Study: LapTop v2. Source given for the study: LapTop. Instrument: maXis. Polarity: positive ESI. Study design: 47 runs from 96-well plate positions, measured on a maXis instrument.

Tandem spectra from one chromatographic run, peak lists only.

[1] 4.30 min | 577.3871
(575.3114,96)
(561.3466,35)
(559.3192,30)
(521.3167,33)
(519.2862,34)
(464.2733,30)
(463.2702,100)
(380.2150,34)
(379.2090,29)
(377.2255,29)
(363.2183,52)
(363.1812,35)
(339.2043,30)
(337.2021,29)
(337.1573,43)
(337.1098,30)
(305.1663,28)
(291.1893,32)
(279.1533,39)
(261.1058,32)
(251.1062,31)
(195.0987,32)

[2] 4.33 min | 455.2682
(453.2083,13)
(435.2440,14)
(394.2647,12)
(345.1001,12)
(301.0983,14)
(271.1171,13)
(268.1269,31)
(267.1199,100)
(249.1460,14)
(246.1525,12)
(245.1360,42)
(233.0794,13)
(212.0994,19)
(211.0945,69)
(211.0655,14)
(205.0935,13)
(175.1479,19)
(171.0986,31)
(147.1129,17)
(139.0713,17)
(125.0951,18)
(125.0763,13)

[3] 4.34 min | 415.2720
(413.2054,22)
(399.2021,17)
(311.0913,19)
(279.0953,31)
(273.1443,18)
(254.0507,19)
(227.1298,48)
(219.1085,17)
(193.0473,20)
(190.0612,20)
(189.1248,17)
(182.0921,17)
(177.0558,18)
(173.1352,16)
(171.1013,100)
(167.1129,17)
(167.0629,28)
(136.0927,18)
(123.0431,20)
(107.0843,18)
(97.1035,42)
(97.0683,16)

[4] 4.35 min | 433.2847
(431.2397,9)
(415.2333,7)
(398.2249,6)
(397.2177,10)
(293.1313,5)
(246.1429,16)
(245.1389,55)
(235.0917,6)
(228.1292,15)
(227.1277,100)
(189.1143,16)
(185.1180,4)
(172.1036,5)
(171.1003,57)
(153.0892,7)
(143.1069,4)
(126.0956,5)
(125.0957,33)
(107.0846,13)
(101.0920,4)
(97.1024,17)
(91.0544,5)

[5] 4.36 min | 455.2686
(453.2671,20)
(452.2714,16)
(311.1856,18)
(285.1346,20)
(272.1627,19)
(268.1273,18)
(267.1196,100)
(247.1507,20)
(245.1359,37)
(216.1429,15)
(212.0968,30)
(211.0934,93)
(183.1025,22)
(182.0975,15)
(178.0761,19)
(171.1021,33)
(157.0634,15)
(143.1055,24)
(137.0572,16)
(126.1015,14)
(125.0980,31)
(109.0703,16)

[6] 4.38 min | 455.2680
(453.2796,56)
(453.2066,48)
(452.2644,97)
(325.1642,53)
(311.1801,61)
(285.1251,56)
(273.1083,47)
(267.1224,100)
(257.1154,61)
(253.1071,50)
(245.0730,47)
(232.0787,47)
(227.0652,77)
(225.1097,51)
(211.0935,73)
(183.9457,50)
(161.0972,47)
(151.1115,85)
(149.0948,74)
(128.0636,60)
(125.0920,88)
(109.1002,47)

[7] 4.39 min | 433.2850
(431.2563,4)
(417.2133,4)
(416.2314,6)
(415.2360,11)
(398.2229,3)
(397.2201,14)
(246.1414,10)
(245.1385,69)
(228.1321,20)
(227.1281,100)
(189.1115,9)
(172.1070,16)
(171.1012,44)
(153.0901,10)
(135.0818,8)
(125.0954,39)
(109.1019,5)
(107.0846,14)
(105.0671,5)
(98.1055,4)
(97.1001,9)
(91.0544,4)

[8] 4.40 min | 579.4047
(577.3333,100)
(561.3343,19)
(559.3283,21)
(523.3242,33)
(521.3088,23)
(463.2649,37)
(462.2643,16)
(445.2429,13)
(439.2696,16)
(437.2510,15)
(407.2513,16)
(381.2244,16)
(379.2073,15)
(363.2199,22)
(338.2012,22)
(337.1848,15)
(335.1806,16)
(293.1720,13)
(279.1602,16)
(267.1545,16)
(249.1458,18)
(211.1349,15)

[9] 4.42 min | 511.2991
(509.3045,68)
(377.2376,37)
(346.8388,34)
(323.1520,61)
(289.1049,35)
(268.1259,72)
(267.1183,100)
(265.1455,52)
(245.1381,45)
(229.0894,49)
(195.1058,56)
(184.0739,44)
(181.1115,34)
(181.0621,34)
(179.1099,38)
(163.0761,35)
(159.1161,81)
(150.1312,35)
(143.1294,34)
(143.0835,81)
(112.0486,34)
(103.0529,37)

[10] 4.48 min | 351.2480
(349.2003,100)
(334.2301,62)
(333.1965,45)
(313.1920,42)
(291.1862,48)
(263.1768,54)
(256.0257,42)
(252.1270,42)
(239.0891,47)
(217.0879,53)
(195.0871,46)
(187.0112,42)
(181.1433,43)
(180.1010,45)
(167.0845,43)
(159.1109,42)
(133.1119,46)
(123.0827,52)
(121.1074,51)
(121.0658,52)
(111.0487,48)
(105.0732,47)

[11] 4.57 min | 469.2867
(467.2574,100)
(397.1763,68)
(396.2069,69)
(351.1777,68)
(314.1750,86)
(312.1656,76)
(294.1905,67)
(284.1344,69)
(267.1238,68)
(240.0836,87)
(214.0721,68)
(198.1087,88)
(188.1553,67)
(179.1139,69)
(171.1089,76)
(171.0848,73)
(163.1126,68)
(161.0933,72)
(151.0438,67)
(133.1031,67)
(121.0664,68)
(100.0511,77)

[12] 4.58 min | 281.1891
(225.0890,31)
(212.0774,24)
(211.0738,100)
(210.0631,18)
(207.0789,28)
(199.0763,38)
(198.0633,14)
(197.0596,29)
(194.0749,29)
(193.0645,18)
(183.0807,27)
(181.0660,35)
(179.0853,37)
(178.0773,48)
(169.0638,14)
(168.0610,17)
(166.0769,19)
(165.0688,58)
(153.0687,35)
(152.0633,32)
(141.0694,17)
(115.0547,15)

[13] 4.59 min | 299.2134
(240.2309,100)
(238.1309,10)
(225.0881,10)
(211.0755,30)
(199.0752,11)
(197.0616,20)
(193.0628,17)
(190.0502,11)
(183.0782,15)
(179.0861,11)
(177.0749,10)
(169.0657,16)
(168.0164,10)
(155.0862,13)
(154.0737,10)
(152.0677,10)
(134.0152,12)
(129.0686,19)
(125.0585,10)
(120.0593,10)
(107.0487,10)
(105.0671,18)

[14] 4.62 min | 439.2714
(437.2780,100)
(436.2770,71)
(405.2936,31)
(367.1324,31)
(267.1192,61)
(263.0769,27)
(261.1645,31)
(261.1145,27)
(252.1208,41)
(219.0701,32)
(211.0722,43)
(187.1145,29)
(147.1129,44)
(143.0829,31)
(141.0615,30)
(141.0197,28)
(125.0874,27)
(123.0783,42)
(122.0436,27)
(109.1022,37)
(95.0877,27)
(67.0576,29)

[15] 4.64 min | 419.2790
(417.2501,49)
(417.2193,78)
(401.2518,36)
(375.2161,38)
(311.1122,30)
(261.1120,62)
(254.1993,36)
(245.1398,36)
(227.1311,100)
(218.0853,35)
(211.0947,31)
(176.0728,47)
(171.1275,31)
(171.1031,60)
(145.1298,30)
(125.0986,33)
(124.0111,34)
(119.0851,32)
(116.0622,40)
(111.8465,40)
(109.0989,55)
(107.0844,42)

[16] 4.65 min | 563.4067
(561.3386,100)
(547.3589,12)
(545.3388,15)
(518.2154,9)
(505.3091,12)
(448.2744,12)
(447.2682,15)
(421.2832,10)
(421.2511,10)
(403.2428,17)
(371.1425,9)
(363.2152,33)
(360.2194,9)
(351.1791,10)
(335.2214,14)
(293.1237,10)
(263.1196,13)
(250.0947,9)
(225.1096,9)
(223.1225,9)
(189.0940,10)
(177.0551,14)

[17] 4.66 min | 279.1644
(237.0874,9)
(236.0839,13)
(211.0742,18)
(199.0708,12)
(194.0721,13)
(166.0751,11)
(157.0652,22)
(155.0571,10)
(153.0674,10)
(145.0674,12)
(133.0613,9)
(132.0565,48)
(131.0492,100)
(128.0613,24)
(123.0434,10)
(115.0528,23)
(107.0498,30)
(106.0684,10)
(105.0692,10)
(104.0592,10)
(103.0537,83)
(91.0527,11)

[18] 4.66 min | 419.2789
(417.2536,95)
(417.2144,53)
(401.2728,43)
(361.1904,30)
(331.2079,30)
(321.1742,32)
(319.1446,41)
(291.2477,32)
(245.1414,30)
(229.1442,35)
(227.1309,88)
(211.0911,100)
(207.0898,32)
(171.0988,65)
(165.0884,48)
(153.0914,33)
(135.1225,31)
(132.9561,33)
(131.0879,31)
(119.0527,30)
(110.1058,30)
(109.1016,36)

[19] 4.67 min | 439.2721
(437.2823,98)
(437.2408,89)
(436.2667,100)
(360.2235,68)
(279.2085,55)
(255.0915,66)
(251.0361,57)
(249.1555,59)
(234.1204,55)
(223.0915,87)
(211.0988,96)
(209.0540,62)
(195.0919,53)
(184.0726,57)
(177.0892,60)
(172.0825,69)
(169.0995,57)
(163.0380,60)
(157.0994,73)
(151.0438,70)
(137.0573,56)
(124.0511,54)

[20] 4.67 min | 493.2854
(491.2986,58)
(375.2511,18)
(335.1692,18)
(333.2207,19)
(320.1920,22)
(306.1454,21)
(305.1354,57)
(267.1205,23)
(250.1151,21)
(249.1101,100)
(245.1322,25)
(214.1711,21)
(201.0923,23)
(193.1195,18)
(185.1344,20)
(171.1018,20)
(167.0728,35)
(163.1167,27)
(149.0937,20)
(129.0506,18)
(125.0609,21)
(109.1024,28)

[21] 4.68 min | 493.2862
(491.2967,85)
(460.1761,23)
(431.2791,28)
(375.2139,34)
(337.1709,32)
(337.1453,23)
(305.1355,49)
(293.1718,30)
(275.1959,31)
(249.1102,100)
(245.1360,26)
(217.0795,24)
(209.1129,31)
(204.1436,22)
(203.0711,24)
(201.1261,22)
(171.1114,32)
(167.0976,22)
(167.0758,33)
(125.0980,36)
(117.0720,49)
(93.0728,22)

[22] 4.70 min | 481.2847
(479.3024,62)
(479.2536,100)
(281.1767,47)
(277.1763,46)
(261.1133,41)
(249.1397,40)
(227.0802,38)
(207.1284,46)
(205.1192,39)
(198.0918,40)
(169.0982,41)
(167.1078,51)
(158.1093,38)
(153.0274,38)
(151.0438,42)
(143.0698,39)
(143.0460,40)
(137.0961,38)
(135.0874,37)
(121.0973,50)
(118.0782,38)
(106.0417,38)

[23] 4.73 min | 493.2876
(491.2929,100)
(490.2944,34)
(447.3111,44)
(445.2830,38)
(403.2309,29)
(305.1342,41)
(277.1743,35)
(265.1389,40)
(250.1106,36)
(249.1311,47)
(249.1095,45)
(249.0751,40)
(186.1042,35)
(183.1133,38)
(159.0856,49)
(157.1032,29)
(147.0792,30)
(145.1007,33)
(133.1052,29)
(121.0627,52)
(109.0662,43)
(107.0877,51)

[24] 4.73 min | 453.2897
(451.5107,16)
(451.2676,100)
(417.8359,19)
(406.2153,17)
(383.2020,51)
(370.1682,17)
(311.1846,26)
(291.2747,16)
(267.1143,22)
(258.1623,17)
(245.0809,16)
(233.1494,22)
(213.0899,17)
(183.1106,18)
(173.0594,18)
(163.1101,29)
(151.0365,16)
(131.0927,18)
(125.0994,24)
(119.0830,34)
(111.9455,16)
(107.0871,18)

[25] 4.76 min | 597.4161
(595.3461,100)
(595.2881,34)
(594.3328,24)
(437.2439,17)
(436.2114,19)
(410.2563,23)
(409.2639,16)
(403.2310,18)
(379.2074,41)
(353.2270,32)
(319.1848,25)
(305.1734,17)
(299.0984,16)
(280.1609,17)
(273.1510,19)
(228.1633,16)
(221.0645,16)
(211.0930,21)
(209.1095,20)
(193.1110,22)
(193.0833,18)
(133.1012,32)

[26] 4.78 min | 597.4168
(595.3506,100)
(580.3299,59)
(479.2599,45)
(441.2405,46)
(421.2079,42)
(409.2548,77)
(353.2345,77)
(353.1863,42)
(351.2108,50)
(349.2034,41)
(335.2180,40)
(321.2029,39)
(309.1582,42)
(301.1608,41)
(293.1748,47)
(260.1500,45)
(253.1434,49)
(249.1489,42)
(195.1157,39)
(179.1043,61)
(147.1177,47)
(109.0607,43)

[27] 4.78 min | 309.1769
(267.0971,25)
(235.0741,100)
(207.0803,60)
(179.0848,34)
(178.0773,100)
(173.0590,30)
(171.0793,23)
(167.0858,31)
(165.0699,56)
(162.0658,58)
(147.0445,77)
(137.0592,30)
(133.0643,25)
(130.0406,26)
(129.0721,26)
(128.0627,47)
(119.0501,30)
(117.0699,31)
(115.0526,68)
(107.0481,35)
(103.0539,34)
(102.0472,30)

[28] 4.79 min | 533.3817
(533.3741,100)
(531.3604,47)
(531.3053,87)
(531.2919,43)
(518.3104,25)
(517.3213,29)
(503.3041,29)
(433.2544,35)
(419.2411,25)
(417.2196,32)
(333.1971,37)
(319.1412,28)
(293.1670,28)
(265.1387,30)
(249.1383,31)
(191.1077,27)
(184.0748,31)
(161.1012,32)
(153.0912,29)
(145.0986,31)
(139.0747,27)
(125.0968,31)

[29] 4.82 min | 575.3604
(573.2971,23)
(558.2974,19)
(557.3025,20)
(461.2508,19)
(417.2304,25)
(415.2334,19)
(401.2283,17)
(397.2197,27)
(387.1965,26)
(379.2083,20)
(369.1934,19)
(363.2190,17)
(361.2041,21)
(245.1409,23)
(227.1278,100)
(221.1149,18)
(213.1115,45)
(193.1205,28)
(171.1021,35)
(157.0850,19)
(139.0778,16)
(125.0953,32)

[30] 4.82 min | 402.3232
(342.2696,29)
(313.1713,11)
(287.1974,16)
(286.1968,24)
(237.1838,11)
(232.1364,11)
(231.1412,35)
(230.1388,100)
(226.0417,11)
(220.7779,11)
(209.1575,11)
(189.0975,14)
(177.0930,13)
(174.0758,75)
(144.0706,13)
(136.9944,11)
(126.8485,16)
(115.0554,12)
(111.0803,14)
(102.0553,37)
(94.1034,12)
(73.8868,13)
